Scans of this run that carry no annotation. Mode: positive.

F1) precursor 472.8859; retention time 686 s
200.952 100
226.950 76
294.920 45
294.934 36
288.924 33
225.057 25
336.936 24
381.792 19
446.815 18
232.907 18
225.044 17
218.915 16
281.904 16
360.125 15
374.865 13
403.074 13
240.882 13
265.044 13
297.877 13
346.918 13
352.931 13
231.062 12
270.873 12
276.869 12
300.796 12
430.976 12
313.943 12
337.969 12

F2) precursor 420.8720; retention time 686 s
226.950 100
216.913 55
303.934 37
322.960 35
198.954 30
361.181 25
395.016 25
296.860 23
220.933 22
361.970 22
380.070 22
283.008 21
268.946 21
288.923 20
372.093 20
319.276 19
390.801 19
333.311 19
404.113 19
216.928 17
271.210 17
382.880 17
401.379 17
324.094 17
228.968 16
239.146 16
254.981 16
257.281 16

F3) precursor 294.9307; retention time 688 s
226.951 100
225.051 66
226.058 31
221.112 16
293.175 13
227.957 12
237.232 12
257.896 12
203.129 11
208.954 11
266.124 10
204.913 10
226.073 10
226.974 10
239.113 10
253.195 9
195.101 9
219.137 9
238.949 9
255.027 9
280.185 9
207.179 8
201.047 8
203.075 8
239.143 8
227.052 8
229.084 8
199.976 7

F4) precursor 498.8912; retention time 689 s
226.951 100
225.051 25
283.174 13
294.940 12
362.930 12
361.034 7
283.187 5
225.065 5
226.989 4
428.836 4
290.952 4
288.923 3
252.989 3
293.047 3
293.038 3
297.000 3
294.909 3
426.780 2
226.872 2
267.950 2
279.921 2
263.921 2
456.909 2
227.953 2
435.852 2
306.992 2
352.943 2
269.961 2

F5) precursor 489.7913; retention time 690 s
216.926 100
226.950 99
288.917 38
288.931 36
200.955 32
288.964 31
350.962 29
343.906 28
288.948 27
474.365 27
284.953 25
439.053 25
301.849 22
218.922 21
218.914 21
351.056 20
252.995 19
258.949 19
324.913 19
420.863 19
356.897 18
423.858 18
207.102 18
226.978 18
292.069 18
293.041 17
294.889 17
387.784 17

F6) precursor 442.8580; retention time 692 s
226.951 100
441.279 39
238.914 30
441.306 28
198.954 27
338.989 25
304.964 23
240.894 21
333.988 21
383.926 20
230.974 20
270.951 20
310.926 20
366.009 19
236.980 18
250.784 18
339.891 18
238.876 17
242.932 17
275.094 17
276.052 17
308.187 17
328.916 17
346.966 17
362.995 17
220.933 17
239.044 17
357.672 17

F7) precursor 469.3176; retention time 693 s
245.118 100
283.175 100
226.953 77
284.177 60
226.979 52
283.192 50
246.120 47
239.144 43
203.077 40
286.998 38
199.145 36
200.950 36
240.139 36
300.963 36
284.220 35
290.880 35
357.993 34
216.877 32
232.909 32
272.975 32
285.018 32
306.035 31
332.981 31
421.932 31
204.916 30
221.133 30
254.927 30
263.931 30

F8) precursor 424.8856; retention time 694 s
245.117 100
288.923 40
220.936 29
239.149 23
246.121 20
203.076 16
245.142 14
218.918 12
263.130 8
331.926 6
205.072 6
245.158 5
250.915 5
250.959 5
195.128 4
288.954 4
334.847 4
205.005 4
210.981 4
218.946 4
226.955 4
299.184 4
396.810 4
225.053 4
226.978 4
256.997 4
277.136 4
232.918 4

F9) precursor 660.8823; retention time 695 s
226.951 100
593.902 16
357.014 16
659.285 16
360.992 15
225.052 15
527.811 15
228.974 15
362.933 14
200.952 14
440.950 14
587.969 13
587.985 13
430.910 13
294.922 12
454.890 12
476.861 11
658.498 11
634.843 10
444.797 10
495.256 10
587.763 10
274.896 9
459.270 9
540.884 9
295.988 9
385.205 9
290.870 9

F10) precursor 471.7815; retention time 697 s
200.954 100
294.919 50
336.930 50
469.370 34
226.950 30
469.323 28
268.964 22
268.903 21
413.258 20
268.934 19
270.982 19
198.959 19
203.071 18
335.021 18
225.054 17
313.097 17
265.967 15
236.883 15
411.296 15
203.011 14
446.278 14
445.735 14
255.886 14
434.249 14
226.963 13
282.987 13
266.972 13
279.102 13

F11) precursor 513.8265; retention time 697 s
226.950 100
327.201 58
328.198 35
242.938 29
350.985 26
489.813 26
216.927 22
256.962 20
296.910 19
198.953 18
467.845 17
334.906 17
397.799 17
225.052 16
318.806 16
415.014 15
308.888 15
442.824 15
312.799 14
486.077 14
325.874 14
240.963 14
307.242 14
259.790 13
468.923 13
473.392 13
301.803 12
305.029 12

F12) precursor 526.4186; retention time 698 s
327.199 100
198.955 98
226.946 66
526.426 58
225.051 42
487.811 35
449.865 35
226.961 34
257.242 33
485.811 30
320.959 30
512.967 30
288.930 28
334.929 28
229.217 28
243.945 28
443.810 28
496.945 27
285.279 27
203.065 26
327.233 25
481.813 25
363.940 24
304.981 23
285.087 22
299.242 22
336.929 22
511.444 22

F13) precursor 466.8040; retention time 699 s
283.174 100
262.921 58
331.923 55
226.948 47
272.898 37
225.053 22
202.961 21
353.903 21
195.122 20
359.829 20
286.871 18
210.182 17
245.116 17
227.955 15
436.859 15
407.833 15
464.366 15
260.894 15
346.015 15
253.134 14
283.214 14
434.463 14
259.030 14
276.897 14
352.989 14
449.875 14
450.853 14
302.820 13

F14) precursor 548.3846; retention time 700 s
305.138 100
226.954 40
323.144 39
305.155 27
306.151 22
522.066 14
216.922 11
198.956 10
324.153 10
306.125 9
236.911 8
471.785 7
198.961 7
337.812 7
285.937 7
288.920 7
225.050 6
226.978 6
300.893 6
435.053 6
305.198 6
361.031 6
198.953 6
327.013 6
336.801 6
490.798 6
532.949 5
399.831 5

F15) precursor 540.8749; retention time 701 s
336.930 100
226.952 82
200.953 75
225.050 23
327.206 19
267.922 15
327.191 15
318.866 15
358.901 15
265.048 14
296.965 13
218.861 13
360.326 12
283.264 12
227.953 12
298.905 11
216.921 11
218.925 10
362.928 10
452.931 10
483.908 10
210.904 10
276.983 10
243.232 9
336.964 9
278.995 9
415.283 9
486.690 9

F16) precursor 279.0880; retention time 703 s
279.092 100
201.045 30
219.054 13
250.180 5
220.059 4
263.136 3
217.028 3
238.978 3
260.026 3
202.068 2
203.094 2
220.037 2
194.994 2
203.003 2
220.078 2
236.172 2
204.001 2
221.044 2
212.981 2
221.958 2
219.080 2
195.997 2
263.213 2
202.035 1
249.192 1
226.004 1
214.010 1
222.896 1

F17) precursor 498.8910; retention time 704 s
226.951 100
225.053 20
283.174 12
226.982 10
294.934 8
362.923 8
226.060 7
362.023 5
361.028 5
362.032 5
293.056 5
292.932 4
293.037 4
362.037 4
362.867 4
426.270 4
318.896 4
225.075 3
288.919 3
362.018 3
364.943 3
204.922 3
294.059 3
250.969 2
296.871 2
315.151 2
229.222 2
295.038 2

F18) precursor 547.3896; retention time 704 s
305.137 100
323.150 33
226.949 26
306.142 24
225.051 17
211.027 14
489.803 13
336.799 9
493.828 9
290.871 8
228.955 8
471.798 8
486.900 8
284.988 8
522.050 8
305.195 7
340.960 7
324.155 7
386.892 7
265.047 7
410.884 7
252.968 7
369.801 6
479.259 6
346.946 6
337.813 6
318.788 6
248.936 6

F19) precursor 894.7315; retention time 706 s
226.952 100
198.956 28
597.500 20
599.504 16
430.914 16
362.925 15
894.738 14
284.961 13
598.492 13
498.905 13
851.079 9
484.997 8
227.955 8
294.935 8
352.907 8
689.404 7
352.918 7
634.811 7
666.832 7
216.917 6
534.970 6
597.467 6
586.900 6
758.414 6
304.904 6
288.915 6
780.370 6
353.043 6

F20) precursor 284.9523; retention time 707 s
221.099 100
200.147 90
253.173 90
251.182 87
228.223 85
252.192 82
270.918 82
203.007 80
211.059 77
283.163 74
220.937 72
239.020 69
197.032 67
251.235 67
214.920 64
211.168 62
219.064 59
227.971 56
283.273 56
243.930 54
251.255 54
208.083 51
227.094 51
222.919 46
231.109 44
244.179 44
236.999 31
262.211 31

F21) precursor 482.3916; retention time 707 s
283.174 100
226.952 59
283.187 28
283.202 26
216.918 26
280.896 26
226.966 24
278.899 24
260.927 24
208.907 21
294.943 21
328.014 20
201.190 19
434.265 18
326.909 17
394.347 17
304.954 16
220.933 16
286.866 16
342.057 16
225.073 15
405.009 15
275.160 14
466.364 14
467.837 14
270.978 14
333.923 14
344.871 14

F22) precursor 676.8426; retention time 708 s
226.950 100
404.916 25
200.952 23
404.909 19
404.893 17
288.922 15
404.920 15
495.256 14
495.273 14
408.920 13
226.978 13
430.916 13
310.927 12
424.896 11
331.923 11
424.910 11
479.229 11
275.893 11
198.954 10
226.049 10
267.927 10
439.193 9
467.913 9
356.910 9
274.939 8
294.941 8
280.905 8
440.913 8

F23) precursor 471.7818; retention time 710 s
200.950 100
226.954 56
294.913 52
294.921 42
469.327 42
413.271 32
336.929 22
336.917 18
283.182 17
226.890 17
201.960 16
403.017 16
369.020 16
254.885 16
422.879 13
405.860 12
203.099 12
293.135 12
372.994 12
423.068 12
202.959 11
303.953 11
382.925 11
200.973 11
227.962 11
236.978 11
275.902 11
288.939 11

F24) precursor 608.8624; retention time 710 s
226.951 100
336.926 87
200.952 74
404.911 55
472.901 53
225.047 41
225.054 30
218.920 24
430.905 18
336.960 17
253.949 15
288.927 15
198.970 14
216.933 14
294.950 14
382.916 14
309.269 13
272.935 13
331.012 13
582.861 13
265.047 12
362.905 12
470.897 12
236.975 11
404.970 11
242.931 11
250.983 10
227.950 10

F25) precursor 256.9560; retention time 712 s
210.135 100
226.181 94
245.055 94
227.020 88
216.951 84
233.143 81
210.060 78
210.104 72
225.070 69
255.206 69
213.164 66
240.098 59
226.840 41
212.896 37

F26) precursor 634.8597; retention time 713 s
226.952 100
362.928 51
430.914 50
225.055 27
200.951 19
294.938 13
397.864 12
400.968 11
361.029 10
402.849 9
397.883 9
277.800 9
212.893 8
227.956 8
488.863 8
226.976 8
498.936 8
216.909 8
232.909 7
364.932 7
198.956 7
362.966 7
269.871 7
241.916 6
286.970 6
420.000 6
242.948 6
430.976 6

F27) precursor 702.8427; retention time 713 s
226.951 100
430.908 46
362.921 24
566.893 24
226.971 23
430.942 17
294.940 15
498.897 15
225.048 14
442.865 12
242.928 12
218.920 12
522.949 10
284.960 9
544.918 8
204.956 8
505.965 8
362.940 8
580.952 8
628.948 8
385.863 8
264.897 8
498.921 7
227.949 7
295.007 7
496.830 7
567.893 7
288.923 7

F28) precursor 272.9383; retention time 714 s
225.051 100
227.047 43
255.167 33
256.273 31
257.159 24
214.133 23
201.129 23
197.032 20
230.079 20
225.091 17
198.945 17
208.207 14
226.218 13
229.100 13
217.145 12
225.022 12
215.122 11
230.958 11
259.144 10
228.223 8
245.261 7
256.261 7

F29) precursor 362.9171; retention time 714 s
226.953 100
225.051 56
226.981 16
294.959 16
251.046 14
336.898 13
263.936 13
306.161 13
206.864 12
226.994 12
295.957 12
333.921 12
360.317 11
226.872 11
333.227 11
248.878 10
266.917 10
273.259 10
315.034 10
329.221 10
333.180 10
194.938 9
209.100 9
245.096 9
279.918 9
216.913 9
216.942 9
225.073 9

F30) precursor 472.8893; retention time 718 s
200.952 100
226.950 80
270.983 24
381.806 24
413.263 24
225.054 23
294.918 23
200.940 20
200.972 18
470.361 17
350.994 15
236.875 14
404.904 14
470.244 14
336.928 13
435.286 12
254.971 11
307.797 11
276.912 11
284.168 11
383.998 11
213.891 11
292.889 11
418.979 11
230.874 10
286.931 10
262.863 10
288.910 10

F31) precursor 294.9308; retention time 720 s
226.951 100
225.054 81
226.984 32
227.041 18
254.974 17
293.230 17
211.950 16
251.172 16
215.102 15
269.881 15
221.120 14
223.031 14
225.075 14
227.052 13
203.112 12
276.166 11
204.872 8
227.105 7
210.768 7
225.873 7
226.888 6
279.266 6
228.774 5

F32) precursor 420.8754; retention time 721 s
216.925 100
239.147 34
322.959 34
303.923 28
226.953 28
294.871 28
218.925 20
419.353 18
198.957 17
351.004 17
241.177 16
356.957 16
309.187 16
224.878 15
283.941 14
306.861 14
350.907 14
354.999 14
218.949 14
225.052 14
255.982 14
275.086 14
288.915 14
312.077 14
252.170 13
379.100 13
391.071 13
242.948 13

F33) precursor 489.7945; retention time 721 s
226.953 100
216.924 45
422.876 22
216.963 19
225.052 18
489.799 18
473.262 17
288.923 16
243.175 15
267.104 15
297.927 15
329.010 13
203.072 13
221.017 13
353.268 13
384.436 13
457.072 12
334.853 12
440.935 12
281.804 11
301.205 11
469.802 11
478.874 11
264.987 11
297.816 11
418.922 11
209.109 11
220.947 11

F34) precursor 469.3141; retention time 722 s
283.173 100
200.948 30
245.115 20
331.924 16
284.170 13
265.053 12
220.937 12
195.122 11
336.928 11
451.367 11
254.884 11
294.920 11
336.865 10
226.935 9
250.118 9
398.969 9
239.143 8
294.944 8
381.793 8
268.113 8
283.222 8
287.060 8
380.882 8
264.949 8
283.114 8
292.931 8
201.946 7
339.152 7

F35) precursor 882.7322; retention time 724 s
226.952 100
585.484 95
586.488 39
599.510 35
430.913 21
600.511 19
600.505 18
256.965 14
294.951 12
362.923 11
263.236 11
198.957 11
288.918 10
362.939 10
218.919 8
502.812 8
586.532 8
596.818 8
203.105 7
599.533 7
272.933 7
498.897 7
336.932 7
256.945 7
448.914 7
502.829 7
768.311 7
865.729 6

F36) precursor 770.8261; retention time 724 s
226.949 100
430.912 25
227.957 25
362.928 22
226.968 20
566.888 18
361.030 18
362.916 17
498.902 13
218.920 13
430.843 12
430.936 12
227.054 11
563.009 8
216.916 8
288.920 8
523.477 8
592.899 8
410.867 7
338.897 7
369.003 7
604.790 7
621.929 7
523.008 6
248.207 6
413.983 6
609.833 6
695.765 6

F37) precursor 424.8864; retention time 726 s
245.118 100
220.934 34
239.149 30
288.925 30
203.071 18
218.918 16
220.949 13
331.922 12
195.120 11
245.142 11
246.121 11
225.049 9
289.920 8
216.923 7
263.135 7
227.119 6
220.965 6
327.019 6
391.364 6
247.137 6
272.899 6
290.985 6
300.244 6
408.108 6
359.307 6
205.071 5
285.874 5
353.245 5

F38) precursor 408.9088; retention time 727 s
195.126 100
225.054 71
272.946 61
339.035 41
220.936 23
226.947 22
320.010 22
362.253 22
296.969 20
297.077 16
227.957 15
244.899 15
272.930 15
256.857 14
258.924 14
318.964 14
195.154 14
393.888 13
209.116 13
226.144 13
227.057 13
242.805 13
286.931 13
343.006 13
362.934 13
382.700 13
222.976 13
301.125 13

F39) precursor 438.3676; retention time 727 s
239.149 100
304.966 13
368.997 13
232.897 12
232.909 11
242.979 11
300.942 11
300.898 10
220.935 10
253.999 9
377.903 9
360.922 8
374.844 8
339.307 8
304.193 8
421.344 8
307.180 7
317.932 7
409.931 7
254.974 7
312.899 7
404.923 7
233.915 7
243.952 7
288.918 7
325.013 7
371.205 7
200.949 7

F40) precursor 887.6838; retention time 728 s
226.950 100
216.920 30
430.911 26
226.967 22
242.919 20
362.923 19
288.920 17
607.468 17
334.929 15
284.953 15
200.960 13
422.883 13
482.939 13
359.953 13
220.937 12
586.483 10
805.582 10
844.855 10
227.952 10
610.824 10
308.956 9
427.886 9
430.878 9
556.874 9
751.482 9
268.964 9
565.009 9
203.079 8

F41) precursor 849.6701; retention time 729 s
226.953 100
547.473 21
242.924 15
430.913 14
227.947 13
294.936 12
288.932 11
599.503 11
226.974 9
606.752 8
200.959 8
431.903 8
600.488 8
549.475 8
362.931 7
288.911 7
263.241 7
622.494 7
358.863 6
719.866 6
776.756 6
361.021 6
362.915 6
534.736 6
776.812 6
747.639 5
847.767 5
392.929 5

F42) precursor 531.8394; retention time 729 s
471.794 100
489.806 100
226.950 61
226.954 59
489.841 35
225.053 33
426.800 32
472.795 25
381.793 19
327.003 19
489.865 18
453.781 18
270.966 17
206.947 16
280.859 15
452.803 15
329.215 14
361.024 14
336.801 14
381.803 14
427.835 14
444.806 14
489.782 13
453.775 13
465.849 13
200.968 12
363.793 12
406.778 12

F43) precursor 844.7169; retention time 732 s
226.951 100
547.465 30
362.925 16
362.952 14
226.980 13
218.925 13
599.496 13
430.910 12
225.062 11
518.977 10
640.845 10
242.925 10
492.906 10
284.957 9
361.059 9
294.937 9
420.879 8
430.928 8
451.917 8
462.900 8
243.933 8
448.005 8
707.158 7
827.710 7
227.957 7
261.220 6
260.913 6
622.922 6

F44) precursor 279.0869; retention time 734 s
201.044 100
219.053 73
220.063 29
203.073 19
247.089 13
219.080 12
223.956 12
237.032 12
238.098 12
211.936 11
238.051 11
236.027 10
263.069 10
223.129 9
202.057 8
262.181 8
221.038 7
197.019 6
233.131 6
225.146 6
198.021 5
248.854 5
196.939 5
244.248 4

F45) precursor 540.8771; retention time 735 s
336.925 100
226.952 89
200.953 85
404.916 32
327.198 27
336.950 25
334.806 23
337.929 22
294.942 20
220.935 18
198.953 17
379.030 17
327.217 16
294.964 15
267.092 14
311.038 13
200.978 13
486.812 13
242.925 12
467.795 12
258.893 11
268.875 11
335.033 11
536.862 11
328.212 10
413.866 10
239.149 10
538.608 10

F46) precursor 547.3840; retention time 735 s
305.138 100
226.953 42
323.149 28
306.141 22
489.810 10
305.160 9
216.919 8
471.784 8
211.028 7
312.807 7
471.791 6
285.015 5
468.386 5
471.778 5
225.045 5
426.788 5
488.834 5
396.895 5
346.958 5
408.935 4
336.801 4
490.828 4
503.862 4
377.894 4
272.946 4
354.921 4
362.936 4
315.025 4

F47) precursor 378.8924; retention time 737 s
337.973 100
208.883 56
225.884 46
254.889 35
322.952 34
195.120 31
309.904 30
242.927 28
226.890 27
226.905 24
279.892 24
353.020 24
308.886 23
348.234 21
377.243 21
206.934 20
345.255 20
226.916 19
265.937 19
280.864 19
283.008 19
313.054 18
200.197 18
222.896 18
246.039 18
259.854 18
272.983 18
196.124 17

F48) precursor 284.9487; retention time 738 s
225.043 100
254.160 70
216.926 55
283.204 52
249.183 48
244.205 47
245.969 47
241.129 42
242.045 42
216.102 41
226.884 41
254.976 39
251.240 38
216.967 36
269.190 36
283.263 36
198.992 35
251.204 33
217.014 32
234.955 32
283.186 32
204.944 29
206.017 27
268.131 27
247.209 26
258.117 24
247.050 18

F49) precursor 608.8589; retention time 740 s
226.952 100
336.925 54
404.908 28
200.954 22
288.919 21
253.949 18
472.905 16
226.972 15
362.919 13
362.902 11
198.958 11
286.931 11
434.813 10
200.973 9
379.026 9
309.283 8
225.051 8
311.040 8
278.904 8
474.927 7
495.018 7
232.908 7
574.753 7
200.036 7
292.153 7
398.960 7
418.912 7
285.918 6

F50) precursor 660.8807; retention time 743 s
226.952 100
198.959 53
200.950 36
439.204 29
430.902 24
495.275 20
288.920 18
294.933 18
342.923 18
498.893 17
373.837 16
495.258 16
554.811 15
226.967 15
362.927 14
267.928 14
430.971 14
456.933 14
612.860 13
232.909 13
275.894 13
479.229 13
439.911 12
380.765 12
658.488 12
427.970 11
376.274 10
420.884 10

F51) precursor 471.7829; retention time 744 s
200.953 100
226.965 27
225.051 24
226.892 22
294.921 21
226.953 19
290.874 11
469.323 11
295.896 11
370.883 10
241.883 9
317.203 9
248.895 8
225.034 8
226.928 8
438.037 8
208.877 8
222.887 8
245.122 8
367.818 8
208.908 8
267.039 8
455.267 8
251.935 7
265.014 7
280.062 7
306.965 7
308.964 7
